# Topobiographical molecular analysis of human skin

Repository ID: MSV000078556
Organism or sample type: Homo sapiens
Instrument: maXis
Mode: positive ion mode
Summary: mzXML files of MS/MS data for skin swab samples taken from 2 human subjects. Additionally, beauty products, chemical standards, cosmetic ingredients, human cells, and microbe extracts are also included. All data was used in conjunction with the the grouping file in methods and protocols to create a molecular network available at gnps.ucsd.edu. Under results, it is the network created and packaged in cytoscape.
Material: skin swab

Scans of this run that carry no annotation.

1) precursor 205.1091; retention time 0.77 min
- low, below 5%: 116.063	118.063
- mid, 5-20%: 115.053	130.067	132.101	142.062	143.072	144.081	145.930	159.090	163.939	189.072
- high, above 20% of base peak: 146.060	188.070

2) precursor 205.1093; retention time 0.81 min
- low, below 5%: 91.054
- mid, 5-20%: 105.935	117.057	118.065	123.081	130.063	132.096	144.079	145.929	159.091	189.071	197.192
- high, above 20% of base peak: 146.059	188.071

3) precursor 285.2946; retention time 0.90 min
- high, above 20% of base peak: 89.037	111.118	135.118	139.113	145.120	153.127	157.118	163.147	177.159	223.220	231.136	247.241	265.252	283.144

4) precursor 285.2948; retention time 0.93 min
- high, above 20% of base peak: 101.061	103.074	107.086	109.100	111.079	125.094	139.114	153.132	159.138	163.145	164.923	173.153	201.189	247.239

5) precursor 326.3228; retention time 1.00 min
- mid, 5-20%: 99.119	103.076	111.117	117.093	119.088	173.152	210.203	268.266	283.261	303.290	304.292
- high, above 20% of base peak: 267.267	285.278	286.280

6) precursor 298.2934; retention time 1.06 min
- mid, 5-20%: 89.058	109.099	109.124	123.119	124.122	127.146	137.137	201.179	221.226	239.234	261.190
- high, above 20% of base peak: 257.247	258.248	275.258

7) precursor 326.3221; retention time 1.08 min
- mid, 5-20%: 109.103	110.111	117.092	123.119	173.156	229.209	241.228	247.253	249.257	267.268	304.290
- high, above 20% of base peak: 285.278	286.281	303.290

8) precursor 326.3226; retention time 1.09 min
- mid, 5-20%: 95.083	97.099	109.102	111.116	141.160	193.142	206.181	268.269	273.098	284.276	303.291
- high, above 20% of base peak: 267.268	285.279	286.282

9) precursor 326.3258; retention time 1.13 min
- low, below 5%: 269.039	285.134	304.293
- mid, 5-20%: 95.087	103.076	109.102	123.118	137.131	247.239	267.267	268.269	303.288
- high, above 20% of base peak: 285.278	286.283

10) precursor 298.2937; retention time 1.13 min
- low, below 5%: 141.170	151.150
- mid, 5-20%: 98.106	123.116	131.109	159.136	169.168	173.158	219.208	238.233	258.252	275.258
- high, above 20% of base peak: 239.236	257.248

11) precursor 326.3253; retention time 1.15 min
- mid, 5-20%: 103.081	131.106	143.104	149.138	167.147	174.987	229.116	267.267	268.268	285.357	304.292
- high, above 20% of base peak: 285.278	286.281	303.287

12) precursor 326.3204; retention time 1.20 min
- mid, 5-20%: 97.103	113.059	123.117	137.137	213.188	223.202	250.266	265.140	287.283	303.288	304.298
- high, above 20% of base peak: 267.270	285.278	286.281

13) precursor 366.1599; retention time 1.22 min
- high, above 20% of base peak: 100.933	137.026	152.100	181.106	189.080	243.093	267.265	304.935	327.318

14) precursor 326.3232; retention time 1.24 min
- mid, 5-20%: 97.101	105.032	125.132	127.114	139.080	142.940	145.969	183.100	267.265	271.261	281.911
- high, above 20% of base peak: 285.279	286.280	303.286

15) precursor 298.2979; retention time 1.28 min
- low, below 5%: 154.130	165.167
- mid, 5-20%: 95.084	109.101	125.096	137.131	187.170	239.236	240.238	258.251	268.072	275.257	276.260
- high, above 20% of base peak: 257.248

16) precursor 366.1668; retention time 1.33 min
- high, above 20% of base peak: 188.070	189.039	275.086	285.276	350.137

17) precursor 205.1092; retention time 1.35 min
- low, below 5%: 132.080	142.065	147.059
- mid, 5-20%: 115.053	118.064	143.073	144.081	189.073
- high, above 20% of base peak: 146.059	188.070

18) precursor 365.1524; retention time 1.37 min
- high, above 20% of base peak: 146.061	188.073	243.097	307.151	308.242	321.013	344.243

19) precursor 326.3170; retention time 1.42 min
- mid, 5-20%: 95.084	127.155	131.110	137.138	157.123	167.157	265.252	268.267	285.202	287.284
- high, above 20% of base peak: 267.266	285.279	286.284	303.289

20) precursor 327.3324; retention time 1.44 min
- low, below 5%: 140.120
- mid, 5-20%: 97.101	109.099	115.078	123.119	187.171	215.207	247.227	249.259	267.270	268.272	286.281	303.290
- high, above 20% of base peak: 285.279

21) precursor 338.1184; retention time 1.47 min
- high, above 20% of base peak: 139.054	195.084	257.252	279.972	280.191	285.125	314.208

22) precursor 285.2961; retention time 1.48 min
- high, above 20% of base peak: 101.059	103.075	115.073	117.089	121.102	135.116	149.132	153.128	159.137	167.141	201.186	215.200	243.231	247.238

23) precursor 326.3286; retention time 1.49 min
- mid, 5-20%: 95.086	109.099	111.118	128.154	149.138	163.141	247.242	267.268	268.273	286.285	304.287	307.203
- high, above 20% of base peak: 285.279	303.290

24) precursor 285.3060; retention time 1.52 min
- high, above 20% of base peak: 97.103	103.074	109.100	121.095	135.118	145.118	153.126	155.061	173.157	187.167	215.199	243.236	247.247	261.242

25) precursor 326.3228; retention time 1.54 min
- low, below 5%: 93.072	125.095	188.192	229.219	268.274
- mid, 5-20%: 95.087	109.100	183.096	286.282	287.289	304.297
- high, above 20% of base peak: 267.267	285.278	303.289

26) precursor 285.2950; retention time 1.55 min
- high, above 20% of base peak: 101.054	103.076	105.069	129.092	149.131	153.127	163.143	175.969	177.160	201.190	215.205	243.232	247.236	266.258

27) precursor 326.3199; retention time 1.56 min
- mid, 5-20%: 97.102	109.097	126.101	151.008	229.216	268.269	286.870	301.128	318.303	322.045
- high, above 20% of base peak: 267.268	285.277	286.281	303.289

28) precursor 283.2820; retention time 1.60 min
- high, above 20% of base peak: 91.056	101.062	103.075	117.091	123.116	129.092	131.110	183.097	185.156	187.168	191.180	247.245	265.252	268.269

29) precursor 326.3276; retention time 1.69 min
- mid, 5-20%: 111.114	121.095	155.178	167.142	173.150	263.907	267.268	287.277	303.188	304.269	304.295
- high, above 20% of base peak: 285.278	286.280	303.289

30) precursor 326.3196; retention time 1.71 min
- low, below 5%: 95.090	97.102	216.203	223.211	268.273	288.289
- mid, 5-20%: 113.128	123.115	205.194	266.252
- high, above 20% of base peak: 267.267	285.278	286.279	303.287

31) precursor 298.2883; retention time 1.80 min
- mid, 5-20%: 109.103	118.088	159.146	160.138	181.160	215.178	215.198	238.224	240.239	258.251	276.256
- high, above 20% of base peak: 239.235	257.247	275.259

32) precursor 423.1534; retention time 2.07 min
- mid, 5-20%: 140.039	141.054	159.096	223.096	225.116	271.070	293.094	403.045	404.105
- high, above 20% of base peak: 123.042	139.039	165.053	291.087	292.086

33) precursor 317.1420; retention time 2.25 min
- mid, 5-20%: 105.032	150.060	170.056	195.067	197.080	221.077	227.085	251.091	263.091	281.099
- high, above 20% of base peak: 149.059	171.099	172.101	209.080

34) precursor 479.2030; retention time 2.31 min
- mid, 5-20%: 228.096	251.123	299.113
- high, above 20% of base peak: 182.057	184.072	185.082	194.057	197.081	209.081	227.091	251.092	263.089	281.103	311.114

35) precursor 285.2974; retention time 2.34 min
- high, above 20% of base peak: 107.086	125.093	135.116	145.123	149.135	167.142	173.157	183.030	187.167	214.031	247.246	268.264	283.116	283.152

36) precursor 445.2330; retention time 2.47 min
- low, below 5%: 121.104	170.962	175.080	182.074	246.106	355.087
- mid, 5-20%: 147.080	158.074	199.112	211.117	247.133	248.133	266.147
- high, above 20% of base peak: 265.143

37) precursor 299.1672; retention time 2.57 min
- mid, 5-20%: 103.053	103.078	109.102	149.054	173.095	173.135	209.943	221.187	224.952	239.234	245.120	256.233
- high, above 20% of base peak: 257.247	297.166

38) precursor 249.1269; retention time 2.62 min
- high, above 20% of base peak: 107.048	115.055	116.059	129.068	149.099	157.089	159.082	187.074	189.087	213.109	214.114	231.103	231.128	232.127

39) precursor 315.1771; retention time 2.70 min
- mid, 5-20%: 115.053	117.066	120.058	123.046	185.098	199.072	225.088	237.092	297.148	298.153
- high, above 20% of base peak: 149.059	211.076	279.138	280.140

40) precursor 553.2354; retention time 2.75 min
- mid, 5-20%: 129.056	162.989	184.078	239.090	300.311	313.103	338.109	339.111	394.056	437.142	446.154	448.661	529.987
- high, above 20% of base peak: 337.105

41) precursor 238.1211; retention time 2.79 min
- mid, 5-20%: 109.067	125.098	181.781	207.092	220.111
- high, above 20% of base peak: 103.053	109.101	120.080	149.133	163.071	166.086	192.103	193.107	219.103

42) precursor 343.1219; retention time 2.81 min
- mid, 5-20%: 97.030	125.023	140.042	153.053	155.072	164.081	182.055	199.059	309.147	341.097	341.191
- high, above 20% of base peak: 163.075	181.050	325.089

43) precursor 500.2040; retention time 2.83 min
- mid, 5-20%: 84.949	125.061	138.032	153.057	171.062	182.053	237.004	283.149	325.089	326.089	344.109
- high, above 20% of base peak: 181.049	199.058	343.103

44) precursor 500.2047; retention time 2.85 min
- mid, 5-20%: 97.065	108.026	110.035	151.035	153.053	191.143	199.060	209.153	266.145	325.087
- high, above 20% of base peak: 181.049	182.052	239.089	343.100

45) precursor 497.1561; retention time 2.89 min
- mid, 5-20%: 95.051	138.032	171.067	182.054	183.054	185.110	199.060	325.092	337.104	343.101	344.109	468.573	495.183
- high, above 20% of base peak: 181.049

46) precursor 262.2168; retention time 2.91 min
- mid, 5-20%: 100.988	160.065	163.151	183.102	191.142	205.985	209.156	209.261	210.158	235.064
- high, above 20% of base peak: 127.111	182.107	227.167	260.152

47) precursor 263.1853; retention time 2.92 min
- mid, 5-20%: 113.025	123.081	163.025	183.109	184.101	209.152	217.053	219.090	232.041	235.064	237.097	261.122
- high, above 20% of base peak: 182.106	227.165

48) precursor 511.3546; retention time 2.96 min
- low, below 5%: 107.082	145.065	266.135	280.068	409.133	424.187	437.255	457.876	467.115	477.163
- mid, 5-20%: 181.051	268.161	325.087
- high, above 20% of base peak: 267.156

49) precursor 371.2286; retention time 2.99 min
- mid, 5-20%: 105.069	107.049	109.098	122.110	138.098	174.135	192.144	210.154
- high, above 20% of base peak: 122.070	133.101	137.096	149.131	191.143	209.154

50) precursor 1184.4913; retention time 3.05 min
- low, below 5%: 205.088	440.144	606.220
- mid, 5-20%: 401.156	441.152	605.210
- high, above 20% of base peak: 603.206	604.208

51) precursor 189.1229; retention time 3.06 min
- low, below 5%: 91.052	111.121	144.104	146.039	167.970	181.953
- mid, 5-20%: 97.101	107.086	126.099	135.081	143.108	153.091
- high, above 20% of base peak: 125.096	171.102

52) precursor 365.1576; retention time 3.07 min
- high, above 20% of base peak: 133.087	151.077	211.093	223.131	232.068	243.105	298.076	303.119	327.200	362.179	363.122	363.184

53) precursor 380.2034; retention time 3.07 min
- mid, 5-20%: 108.091	121.065	149.057	150.064	204.082	242.979	275.057	292.001	293.157	338.013
- high, above 20% of base peak: 171.104	189.112	248.139	249.143

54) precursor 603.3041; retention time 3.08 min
- low, below 5%: 265.104	454.279
- mid, 5-20%: 181.044	207.065	209.048	246.078	247.079	263.081	265.137	365.134
- high, above 20% of base peak: 227.057	245.070	415.163	416.167

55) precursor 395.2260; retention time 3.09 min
- high, above 20% of base peak: 133.064	140.076	142.078	142.978	155.084	171.009	171.090	193.092	238.024	259.121	290.135	343.112	353.183	393.194

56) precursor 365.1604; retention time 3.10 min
- high, above 20% of base peak: 145.065	151.114	164.072	183.103	205.083	221.095	235.052	237.086	241.098	247.152	280.051	283.094	298.062	363.200

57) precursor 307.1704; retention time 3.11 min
- high, above 20% of base peak: 106.076	147.113	151.109	162.973	173.871	240.022	254.184	265.090

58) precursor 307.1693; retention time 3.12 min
- high, above 20% of base peak: 109.060	147.012	155.101	163.144	167.003	176.130	229.077	240.084	243.121	247.084	255.136	266.187	289.146	305.142

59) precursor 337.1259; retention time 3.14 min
- high, above 20% of base peak: 137.059	181.088	183.092	187.065	192.105	230.158	241.111	257.240	264.196	284.856	290.081	335.188	335.229

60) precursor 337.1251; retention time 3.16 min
- high, above 20% of base peak: 94.960	109.099	155.032	191.103	196.096	237.184	239.243	281.144	285.158	302.116	316.065	317.070	335.149	335.181

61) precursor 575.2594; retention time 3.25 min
- mid, 5-20%: 107.090	125.094	139.073	149.056	156.996	181.007	182.114	209.138	233.076	236.998	366.140	397.220	557.223
- high, above 20% of base peak: 365.136

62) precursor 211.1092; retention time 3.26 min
- mid, 5-20%: 150.063
- high, above 20% of base peak: 105.034	149.060

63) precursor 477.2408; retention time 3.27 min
- mid, 5-20%: 177.070	183.077	195.080	197.062	211.074	213.093	225.091	233.136	237.090	280.143	298.152
- high, above 20% of base peak: 223.076	279.140	297.148

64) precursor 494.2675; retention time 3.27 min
- mid, 5-20%: 154.063	199.076	209.102	223.071	245.097	295.080
- high, above 20% of base peak: 151.039	185.084	237.090	279.139	297.148	298.152	313.092	315.158

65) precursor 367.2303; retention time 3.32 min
- low, below 5%: 252.120	350.078
- mid, 5-20%: 128.968	162.061	249.151	251.126	291.162	309.170	310.176	341.221	352.197	365.217
- high, above 20% of base peak: 365.137	365.191

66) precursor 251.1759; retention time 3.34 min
- high, above 20% of base peak: 99.980	129.067	147.115	149.967	163.108	164.893	173.129	189.050	191.068	208.985	209.077	233.169	249.111	249.140

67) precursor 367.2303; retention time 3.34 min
- mid, 5-20%: 135.118	167.076	185.925	204.188	210.099	229.113	244.099	291.155	309.168	365.005	365.197	365.251
- high, above 20% of base peak: 251.126	365.136

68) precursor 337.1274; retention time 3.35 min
- mid, 5-20%: 136.989	149.055	157.994	173.116	255.095	255.181	272.872	279.122	335.126
- high, above 20% of base peak: 148.975	239.127	335.184

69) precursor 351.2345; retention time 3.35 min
- high, above 20% of base peak: 123.043	125.096	126.879	138.962	159.105	181.050	209.126	213.130	239.087	250.090	267.131	333.203	349.160	349.198

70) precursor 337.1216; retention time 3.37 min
- mid, 5-20%: 123.041	145.027	163.072	194.063	205.055	294.906	297.003	297.170	325.881
- high, above 20% of base peak: 287.102	321.140	321.181	335.124	335.183

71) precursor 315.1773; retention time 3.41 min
- mid, 5-20%: 107.049	155.104	212.076	225.090	226.094	237.100	253.122	280.141
- high, above 20% of base peak: 105.033	149.060	211.077	241.083	279.137	297.154

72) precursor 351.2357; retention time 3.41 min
- high, above 20% of base peak: 109.068	122.066	129.090	147.105	177.118	196.065	217.105	218.072	227.125	235.099	278.185	293.133	307.145	349.165

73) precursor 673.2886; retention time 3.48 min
- mid, 5-20%: 137.059	152.047	169.049	271.137	295.134	314.095	327.162	331.163	343.105	385.156	394.187
- high, above 20% of base peak: 151.039	181.049	313.091

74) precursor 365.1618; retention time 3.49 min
- high, above 20% of base peak: 95.087	121.071	131.070	213.993	216.118	227.071	249.179	284.186	305.140	307.151	317.204	319.162	363.176	363.211

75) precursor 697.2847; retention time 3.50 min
- high, above 20% of base peak: 109.028	133.086	135.081	146.102	148.105	177.112	181.056	364.196	383.219	458.288	694.155	694.254	694.383	695.229

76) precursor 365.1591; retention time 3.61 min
- high, above 20% of base peak: 105.032	139.110	168.969	217.078	217.163	232.074	234.102	249.111	263.119	292.106	322.173	325.042	363.187	363.215

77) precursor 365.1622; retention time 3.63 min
- high, above 20% of base peak: 115.040	162.119	183.102	186.932	196.074	201.063	203.146	223.071	236.065	245.087	250.114	293.215	363.161	363.237

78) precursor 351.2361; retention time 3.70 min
- high, above 20% of base peak: 109.028	111.114	128.111	141.092	156.996	168.063	192.080	209.083	219.122	226.020	247.165	251.081	333.218	349.198

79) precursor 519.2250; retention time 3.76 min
- high, above 20% of base peak: 129.076	163.108	185.082	185.120	189.124	219.057	238.994	254.882	258.165	279.077	317.137	325.027	352.186	498.505

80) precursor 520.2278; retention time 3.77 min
- high, above 20% of base peak: 125.094	177.979	189.167	222.134	237.056	237.151	251.037	279.114	295.206	308.124	339.113	340.227	353.116	498.490

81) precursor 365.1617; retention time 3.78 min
- high, above 20% of base peak: 115.055	134.087	163.072	167.073	171.103	241.175	251.088	306.138	319.290	327.198	350.078	363.175

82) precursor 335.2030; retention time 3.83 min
- high, above 20% of base peak: 106.039	149.061	151.060	153.065	167.078	175.150	182.052	195.114	197.063	239.142	275.158	278.145	298.189	308.910

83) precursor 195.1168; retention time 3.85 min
- low, below 5%: 105.071	129.065	133.057	137.103	153.078	177.090
- mid, 5-20%: 124.047	135.114	178.093	193.156
- high, above 20% of base peak: 105.034	106.036	123.044	195.113

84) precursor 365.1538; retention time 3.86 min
- high, above 20% of base peak: 91.052	207.098	265.160	267.031	267.148	279.041	285.084	285.280	345.224	363.208

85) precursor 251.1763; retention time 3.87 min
- high, above 20% of base peak: 105.034	107.047	108.053	109.101	123.049	127.112	142.975	155.101	160.997	195.098	212.090	223.083	249.147	249.179

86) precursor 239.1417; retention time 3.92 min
- low, below 5%: 161.128	173.001	173.991	221.231	229.101	233.041	237.097
- high, above 20% of base peak: 105.033	163.075	164.078

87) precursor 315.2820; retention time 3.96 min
- low, below 5%: 111.045	150.061	173.088	177.060	191.178	217.107	287.085
- mid, 5-20%: 105.034	181.961	212.258
- high, above 20% of base peak: 149.060	212.201	213.206

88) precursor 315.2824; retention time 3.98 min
- low, below 5%: 109.099	132.055	146.092	150.058	159.113	201.072	211.014	219.095	242.038	297.143
- mid, 5-20%: 149.061	213.204
- high, above 20% of base peak: 212.201

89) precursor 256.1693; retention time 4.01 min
- low, below 5%: 195.131	239.133
- mid, 5-20%: 164.078
- high, above 20% of base peak: 105.034	163.076

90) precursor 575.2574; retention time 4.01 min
- mid, 5-20%: 97.064	103.947	142.085	227.038	251.069	337.180	340.061	358.075	390.194	411.653	554.556
- high, above 20% of base peak: 261.110	337.104	338.108

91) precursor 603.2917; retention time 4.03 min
- mid, 5-20%: 145.089	189.091	201.043	237.120	245.140	275.037	297.057	365.193	506.763	567.354	586.122
- high, above 20% of base peak: 261.112	365.137	366.141
